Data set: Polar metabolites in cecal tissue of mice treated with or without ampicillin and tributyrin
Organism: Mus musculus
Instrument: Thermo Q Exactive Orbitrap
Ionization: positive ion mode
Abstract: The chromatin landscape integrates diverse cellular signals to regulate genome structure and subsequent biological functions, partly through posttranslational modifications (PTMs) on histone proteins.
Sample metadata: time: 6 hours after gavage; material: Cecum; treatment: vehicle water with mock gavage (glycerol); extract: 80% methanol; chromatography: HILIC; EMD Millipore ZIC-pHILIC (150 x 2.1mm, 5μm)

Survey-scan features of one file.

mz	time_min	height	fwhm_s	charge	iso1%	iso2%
193.144	2.54	1.0e6	11	1	10	-
432.280	2.54	8.9e5	13	1	18	-
135.102	2.54	8.2e5	11	1	6	15
476.306	2.55	3.1e6	13	1	25	-
836.543	2.55	2.2e6	22	1	61	-
812.545	2.55	2.1e6	20	1	50	-
599.503	2.55	1.2e6	18	1	53	-
575.503	2.55	1.1e6	18	1	35	-
811.665	2.58	4.5e6	23	1	51	-
814.557	2.58	1.2e6	18	1	32	-
789.548	2.58	8.5e5	20	-	-	-
388.254	2.60	1.5e6	14	1	17	3
790.559	2.64	3.7e6	34	1	52	-
813.683	2.64	3.3e6	38	-	-	-
729.590	2.64	2.6e6	18	1	40	-
788.545	2.64	1.8e6	22	-	-	-
650.439	2.64	1.7e6	16	-	-	-
344.228	2.66	2.2e6	11	1	15	2
703.574	2.67	4.6e7	23	1	44	11
757.621	2.67	1.0e6	18	-	-	-
300.202	2.69	4.0e6	9	1	13	2
701.559	2.70	4.3e6	18	1	41	-
731.605	2.70	3.9e6	30	1	42	-
283.175	2.72	1.2e6	9	1	15	-
272.132	2.72	9.0e5	9	1	15	5
689.558	2.73	1.6e6	20	1	37	-
675.543	2.73	1.6e6	14	1	38	-
100.076	2.75	1.1e6	14	1	6	-
192.159	2.78	2.9e7	9	1	10	-
239.149	2.78	1.7e7	9	1	11	1
256.175	2.78	1.0e7	9	1	10	-
452.373	2.79	1.7e6	11	1	24	-
454.389	2.79	1.2e6	11	1	28	-
580.433	2.79	1.2e6	16	1	33	-
450.358	2.79	8.3e5	9	1	31	-
426.358	2.81	6.5e6	7	1	26	-
424.342	2.81	3.4e6	9	1	27	-
428.374	2.81	2.9e6	9	1	28	3
230.248	2.81	1.6e6	7	1	16	-
448.342	2.82	2.8e6	9	1	26	-
550.387	2.82	1.9e6	9	1	34	-
570.356	2.82	1.2e6	9	-	-	-
446.326	2.82	9.6e5	7	1	28	-
500.306	2.82	9.2e5	7	-	-	-
721.584	2.82	9.1e5	18	-	-	-
195.123	2.84	4.0e7	7	1	9	1
400.342	2.84	1.0e7	7	1	25	3
212.149	2.84	4.6e6	7	1	9	-
114.091	2.84	3.4e6	9	1	7	-
372.311	2.84	2.4e6	9	1	23	3
200.145	2.84	1.7e6	9	1	7	-
398.326	2.84	1.6e6	9	1	25	-
133.086	2.84	8.8e5	9	-	-	-
496.339	2.85	4.1e8	9	1	27	5
524.371	2.85	2.2e8	9	1	27	5
520.340	2.85	5.6e7	9	1	30	-
522.355	2.85	5.3e7	9	1	28	-
502.292	2.85	1.7e7	9	1	28	3
544.339	2.85	1.5e7	9	1	31	-
480.308	2.85	9.3e6	9	1	23	-
510.355	2.85	9.2e6	9	1	32	4
568.339	2.85	6.0e6	9	1	34	-
526.292	2.85	5.4e6	9	1	29	-
482.360	2.85	5.2e6	9	1	30	4
546.356	2.85	3.9e6	11	1	35	-
508.376	2.85	3.0e6	9	1	21	-
464.313	2.85	2.9e6	9	1	23	-
480.344	2.85	2.9e6	9	1	29	-
533.325	2.85	2.4e6	7	1	20	-
548.371	2.85	2.0e6	9	1	33	-
542.324	2.85	1.8e6	9	-	-	-
538.386	2.85	1.7e6	9	1	40	-
552.402	2.85	1.7e6	11	1	47	-
518.323	2.85	1.4e6	9	1	33	-
530.323	2.85	1.2e6	9	1	30	-
508.340	2.85	1.2e6	9	-	-	-
498.288	2.85	9.2e5	7	-	-	-
506.360	2.85	8.4e5	7	-	-	-
538.350	2.85	8.2e5	16	1	37	-
151.096	2.87	1.3e7	9	1	7	1
168.123	2.87	3.7e6	7	1	6	-
438.298	2.87	2.3e6	7	1	37	-
198.053	2.87	1.5e6	13	-	-	-
89.060	2.87	1.4e6	9	-	-	-
244.191	2.87	1.0e6	9	1	10	-
370.295	2.87	9.4e5	9	1	23	-
299.149	2.87	8.0e5	7	1	14	-
482.324	2.88	1.2e7	9	1	26	4
494.324	2.88	5.7e6	9	1	29	-
454.292	2.88	5.6e6	7	1	21	-
466.329	2.88	4.6e6	9	1	25	-
468.308	2.88	3.4e6	9	1	26	-
478.293	2.88	3.1e6	9	1	29	-
595.349	2.88	2.9e6	9	1	42	-
593.333	2.88	2.8e6	7	1	36	-
500.277	2.88	2.8e6	9	1	29	-
526.313	2.88	2.4e6	9	1	35	46
512.335	2.88	1.5e6	7	1	32	-
540.366	2.88	1.5e6	7	1	39	-
480.279	2.88	1.4e6	7	-	-	-
666.433	2.88	1.2e6	9	1	30	-
510.392	2.88	1.2e6	9	-	-	-
536.335	2.88	9.0e5	7	-	-	-
516.298	2.88	8.5e5	7	-	-	-
260.186	2.90	1.6e6	7	1	14	-
181.026	2.90	1.2e6	13	1	5	-
239.139	2.90	1.1e6	9	1	13	-
814.686	2.91	1.6e6	40	-	-	-
692.342	2.91	8.5e5	7	-	-	-
241.204	2.93	8.1e5	13	2	24	-
246.170	2.96	1.9e6	11	1	13	-
212.095	3.02	2.5e6	31	-	-	-
171.113	3.02	1.9e6	26	1	8	-
104.070	3.05	3.2e6	38	1	5	1
88.076	3.05	1.5e6	104	-	-	-
123.055	3.33	2.4e7	73	1	7	-
167.093	3.48	1.8e6	77	1	7	-
86.096	3.63	9.5e5	99	1	6	-
627.534	4.13	4.9e6	33	1	46	14
599.503	4.19	1.6e6	33	1	45	-
625.519	4.19	1.1e6	35	1	49	-
603.534	4.28	1.0e6	38	-	-	-
144.982	4.31	2.3e6	16	1	4	43
184.060	4.31	9.8e5	13	1	9	-
577.519	4.37	8.7e5	35	1	42	9
836.542	4.40	2.8e6	35	1	56	-
575.503	4.40	1.2e6	35	1	42	-
812.543	4.43	2.4e6	37	-	-	-
813.546	4.49	1.1e6	51	-	-	-
104.107	4.73	1.2e6	162	-	-	-
202.180	4.73	9.4e5	20	1	11	-
400.342	4.76	2.3e6	13	1	24	4
568.340	4.77	1.8e6	14	1	26	-
546.356	4.77	1.3e6	13	1	35	-
524.371	4.80	6.0e7	13	1	28	5
522.356	4.80	1.8e7	11	1	30	-
544.340	4.80	4.3e6	11	1	34	-
510.355	4.80	3.6e6	9	1	32	5
123.055	4.82	4.6e7	9	1	6	-
244.191	4.82	1.2e6	9	1	14	-
372.311	4.82	9.6e5	9	1	23	-
496.340	4.83	1.9e8	9	1	27	5
520.340	4.83	2.3e7	9	1	29	-
526.293	4.83	4.3e6	9	1	31	-
494.324	4.83	3.1e6	9	1	24	-
480.344	4.83	1.2e6	11	1	26	-
508.376	4.83	1.1e6	11	1	28	-
530.324	4.83	9.8e5	9	1	32	-
528.310	4.83	9.4e5	9	1	22	-
69.045	4.85	1.1e7	7	1	3	-
241.204	4.85	7.2e6	13	2	31	-
218.085	4.85	1.3e6	7	1	9	-
148.097	4.85	9.4e5	7	1	6	-
502.292	4.86	1.3e7	9	1	28	-
482.324	4.86	1.0e7	9	1	24	5
480.308	4.86	8.5e6	7	1	24	-
454.293	4.86	6.4e6	9	1	21	3
466.329	4.86	3.7e6	9	1	25	-
478.293	4.86	2.9e6	7	1	22	-
482.360	4.86	2.8e6	9	1	26	4
438.298	4.86	2.6e6	7	1	32	-
468.309	4.86	2.4e6	7	1	23	-
464.314	4.86	2.3e6	9	1	29	-
500.277	4.86	2.1e6	7	1	30	-
481.400	4.86	1.7e6	9	1	31	5
533.325	4.86	1.5e6	9	1	29	-
480.279	4.86	1.3e6	9	1	29	-
540.366	4.86	1.2e6	9	1	26	-
666.434	4.86	9.6e5	9	1	39	10
516.299	4.86	8.3e5	9	1	27	-
118.086	4.88	3.1e6	11	1	5	-
153.066	4.88	2.8e6	13	1	7	-
788.543	4.89	2.0e6	14	1	48	-
512.335	4.89	1.2e6	11	1	31	-
298.097	4.91	4.9e6	9	1	11	4
790.558	4.92	5.7e6	16	1	48	14
814.556	4.92	8.3e5	47	1	41	-
250.129	4.94	9.3e5	11	1	10	-
154.097	5.03	1.4e6	15	1	7	-
134.081	5.10	2.0e6	13	1	5	-
150.113	5.28	2.6e6	24	1	6	-
595.349	5.50	1.8e6	57	1	41	9
86.096	5.59	1.0e6	131	-	-	-
250.093	5.59	8.9e5	20	1	11	-
526.314	5.75	9.9e5	26	1	30	6
192.069	5.90	1.0e6	18	1	8	5
533.325	5.90	2.0e6	17	1	29	4
516.299	5.90	8.7e5	18	1	31	4
241.204	6.18	1.1e7	17	2	32	-
260.186	6.18	1.5e6	17	1	12	-
150.113	6.21	4.1e7	9	1	6	1
239.139	6.24	1.4e6	137	-	-	-
118.122	6.27	2.2e6	15	1	7	-
593.333	6.40	1.2e6	32	1	38	-
246.170	6.68	9.1e6	19	1	13	1
170.118	6.94	8.7e5	27	-	-	-
115.086	6.97	9.0e5	17	1	6	-
178.090	7.03	1.4e6	17	1	8	4
86.060	7.16	1.0e6	61	-	-	-
136.062	7.25	1.4e7	21	1	6	-
269.101	7.29	2.0e6	21	-	-	-
479.192	7.29	3.6e6	23	1	20	3
268.104	7.32	1.8e8	19	1	11	1
232.154	7.32	8.6e7	15	1	12	1
88.076	7.32	3.3e6	134	-	-	-
463.161	7.38	3.2e6	17	1	17	4
139.050	7.41	3.6e6	23	1	6	-
121.040	7.41	1.2e6	23	1	8	-
114.066	7.47	2.9e7	19	1	4	-
196.064	7.57	1.0e6	21	1	6	5
489.213	7.58	1.5e6	27	1	21	3
257.113	7.60	2.2e6	15	1	12	1
105.066	7.63	1.5e6	17	1	3	-
222.116	7.70	5.0e6	14	1	9	5
194.085	7.70	1.0e6	121	-	-	-
146.118	7.86	2.2e6	21	1	7	-
158.118	7.89	4.2e6	19	1	9	1
130.159	7.96	1.5e6	36	1	9	-
61.040	8.02	3.1e7	23	1	1	-
121.072	8.02	1.4e6	21	-	-	-
218.139	8.15	3.6e7	17	1	11	-
124.039	8.18	1.1e6	31	1	7	-
166.123	8.31	2.0e6	15	1	12	-
273.084	8.34	2.5e6	15	1	10	-
137.046	8.37	1.5e8	17	1	5	-
240.109	8.37	2.2e6	25	1	10	-
138.043	8.37	2.0e6	17	1	7	-
295.066	8.37	1.4e6	17	1	11	-
159.028	8.40	4.9e6	21	1	6	-
175.002	8.40	4.8e6	21	1	5	7
196.064	8.47	1.3e6	17	1	9	6
76.076	8.56	1.8e7	19	1	3	-
144.102	8.56	1.3e7	17	1	8	-
132.102	8.56	1.2e6	21	1	6	-
176.092	8.59	1.1e6	15	1	8	-
140.071	8.72	1.7e6	17	1	7	-
171.113	8.82	3.2e6	220	-	-	-
112.050	8.82	2.2e6	31	1	5	-
116.107	8.82	1.1e6	15	1	7	-
239.139	8.85	9.6e5	59	1	13	-
127.073	8.92	4.9e6	15	-	-	-
104.107	8.95	8.2e5	27	-	-	-
130.086	8.98	4.2e6	19	1	7	-
262.165	8.98	1.4e6	21	1	11	-
160.097	8.98	9.8e5	19	-	-	-
134.027	8.98	9.2e5	11	1	5	-
234.077	8.98	8.3e5	56	1	8	-
134.118	9.07	4.4e6	27	1	7	-
58.065	9.07	1.4e6	8	-	-	-
250.051	9.07	1.0e6	50	-	-	-
166.086	9.11	2.2e7	17	1	9	-
120.081	9.11	3.8e6	19	-	-	-
129.104	9.11	1.5e6	10	-	-	-
102.128	9.11	1.1e6	29	1	6	-
176.113	9.14	9.6e6	17	-	-	-
175.110	9.14	9.5e5	17	-	-	-
58.065	9.20	3.1e6	8	-	-	-
59.073	9.20	1.1e6	13	-	-	-
85.028	9.23	2.5e6	15	-	-	-
72.978	9.23	1.3e6	21	-	-	-
118.086	9.27	3.5e8	19	1	5	-
204.123	9.27	3.1e8	19	1	10	1
235.165	9.27	1.1e6	13	-	-	-
119.083	9.30	1.2e6	19	-	-	-
146.118	9.33	2.0e7	13	1	7	-
72.979	9.36	1.2e6	17	-	-	-
87.044	9.36	9.7e5	13	-	-	-
220.118	9.42	8.5e6	19	1	10	-
132.102	9.46	4.8e7	17	1	7	-
86.096	9.46	1.2e7	17	1	5	-
139.119	9.46	1.1e7	17	-	-	-
92.110	9.46	2.7e6	17	-	-	-
194.085	9.46	1.6e6	147	1	10	6
190.107	9.49	1.6e6	174	-	-	-
86.060	9.49	1.0e6	75	-	-	-
90.091	9.52	1.9e6	25	1	4	-
122.096	9.58	1.4e7	13	1	8	-
167.093	9.58	1.1e6	71	-	-	-
537.169	9.65	4.8e6	15	1	24	4
137.046	9.68	6.9e7	19	1	6	-
269.088	9.68	2.7e7	19	1	11	1
138.043	9.68	9.7e5	19	1	9	-
559.151	9.68	3.4e6	21	1	24	5
372.151	9.71	8.2e5	19	1	16	-
575.125	9.71	1.2e6	23	1	23	9
291.070	9.74	1.4e6	30	1	12	-
248.149	9.77	6.7e6	17	1	12	-
307.044	9.77	2.3e6	30	-	-	-
138.055	9.84	5.9e6	19	1	8	-
132.102	9.90	3.0e7	19	1	6	-
139.119	9.90	1.4e7	17	1	0	1
86.096	9.90	9.7e6	17	1	6	-
92.110	9.90	4.0e6	17	-	-	-
162.076	10.09	1.3e7	15	1	6	1
158.154	10.09	1.5e6	19	1	11	-
116.070	10.09	1.1e6	19	1	6	-
130.050	10.09	9.3e5	15	1	5	-
129.139	10.28	9.4e5	34	-	-	-
266.075	10.28	9.2e5	17	1	9	-
112.050	10.31	9.2e6	17	1	4	-
244.093	10.31	8.0e6	19	1	10	-
88.112	10.31	2.3e6	17	1	6	-
282.049	10.31	8.2e5	17	1	9	8
487.179	10.32	8.8e6	15	1	22	4
455.181	10.35	8.1e5	19	1	18	4
178.134	10.44	3.7e6	17	1	11	-
108.081	10.44	3.2e6	13	1	8	-
104.070	10.51	2.3e7	38	1	0	-
212.095	10.51	1.7e7	103	1	8	1
201.052	10.51	6.0e6	19	1	6	1
127.015	10.51	1.1e6	19	-	-	-
105.074	10.51	1.1e6	39	1	11	-
223.034	10.51	8.8e5	17	1	7	-
150.058	10.54	2.9e7	15	1	5	17
156.072	10.54	1.1e7	17	-	-	-
133.032	10.54	3.6e6	15	1	6	5
104.053	10.54	2.9e6	15	1	5	5
282.120	10.54	1.7e6	15	-	-	-
138.049	10.54	1.2e6	17	-	-	-
141.066	10.54	1.0e6	17	-	-	-
109.063	10.54	9.6e5	17	-	-	-
205.097	10.57	5.2e6	15	1	12	-
188.071	10.60	1.7e6	15	-	-	-
190.013	10.60	1.2e6	17	1	6	7
148.133	10.67	1.0e6	12	1	8	-
115.123	10.73	1.3e6	29	1	6	-
234.077	10.76	2.1e6	31	-	-	-
130.086	10.79	1.3e7	16	1	6	-
74.096	10.83	4.0e6	16	1	5	-
250.051	10.83	3.3e6	64	1	8	7
86.060	10.83	1.3e6	83	-	-	-
148.097	10.83	1.2e6	19	1	8	-
160.097	10.92	2.5e6	16	1	7	-
59.061	10.96	1.3e6	63	-	-	-
87.092	10.99	1.1e6	12	-	-	-
116.070	11.02	1.6e8	19	1	5	-
122.084	11.02	2.8e7	21	-	-	-
118.086	11.02	2.2e7	23	1	5	-
100.112	11.02	6.1e6	21	1	5	-
70.065	11.02	5.3e6	19	1	4	-
124.100	11.02	3.1e6	21	-	-	-
75.075	11.02	1.2e6	21	-	-	-
121.081	11.02	1.0e6	19	-	-	-
77.091	11.02	8.2e5	12	-	-	-
72.081	11.09	3.2e6	23	-	-	-
104.141	11.09	1.0e6	12	-	-	-
104.107	11.12	1.2e9	14	1	0	-
105.110	11.12	6.3e7	14	1	2	-
58.065	11.12	3.6e6	14	-	-	-
72.980	11.12	2.8e6	12	-	-	-
101.107	11.21	1.0e6	21	-	-	-
60.081	11.25	6.1e7	10	1	3	-
86.096	11.25	1.9e6	12	-	-	-
145.134	11.28	1.3e6	10	-	-	-
322.055	11.31	2.2e6	19	1	11	6
126.103	11.31	1.8e6	10	-	-	-
87.092	11.31	9.5e5	12	-	-	-
186.087	11.34	3.1e6	16	1	7	4
284.099	11.34	2.6e6	14	1	10	-
152.057	11.34	1.3e6	16	1	6	-
306.081	11.34	1.0e6	19	1	11	-
212.095	11.38	1.1e7	19	1	7	4
90.091	11.38	4.9e6	14	1	4	-
170.092	11.38	4.1e6	16	1	7	-
267.134	11.38	2.0e6	19	1	14	-
143.082	11.44	8.9e5	17	-	-	-
146.081	11.47	2.4e6	14	1	7	-
106.086	11.57	2.1e7	12	1	4	-
88.076	11.57	2.3e6	60	-	-	-
162.112	11.60	3.3e8	15	1	8	1
160.133	11.60	5.6e7	15	1	9	-
58.065	11.60	1.8e6	15	1	4	-
163.110	11.60	1.2e6	15	-	-	-
137.071	11.60	8.4e5	12	-	-	-
72.980	11.63	1.1e6	10	-	-	-
141.066	11.63	9.6e5	17	-	-	-
59.061	11.67	3.0e7	10	1	2	-
146.118	11.70	2.3e7	15	1	8	-
151.035	11.73	1.6e6	27	1	15	-
122.081	11.79	4.1e7	14	1	4	-
116.070	11.79	8.7e5	31	1	5	-
190.107	11.83	2.2e6	18	1	10	-
104.070	12.09	1.4e7	33	1	4	-
118.086	12.09	1.2e7	20	1	5	-
86.060	12.09	1.4e6	29	1	4	-
234.077	12.09	1.0e6	25	1	8	8
100.076	12.09	9.7e5	23	1	5	-
134.081	12.09	8.1e5	41	1	6	46
182.081	12.12	5.6e6	12	1	9	-
139.050	12.12	2.6e6	25	1	6	-
192.108	12.12	2.0e6	12	-	-	-
164.128	12.15	2.0e6	10	1	7	-
137.071	12.19	2.1e7	10	1	8	-
132.113	12.22	1.2e6	10	1	6	2
157.170	12.28	2.1e6	18	1	10	-
76.076	12.32	1.5e6	14	1	4	-
160.076	12.41	1.2e7	18	1	11	-
177.102	12.41	9.4e6	18	1	10	-
204.098	12.45	1.1e6	16	1	7	-
175.108	12.48	2.5e6	16	1	7	-
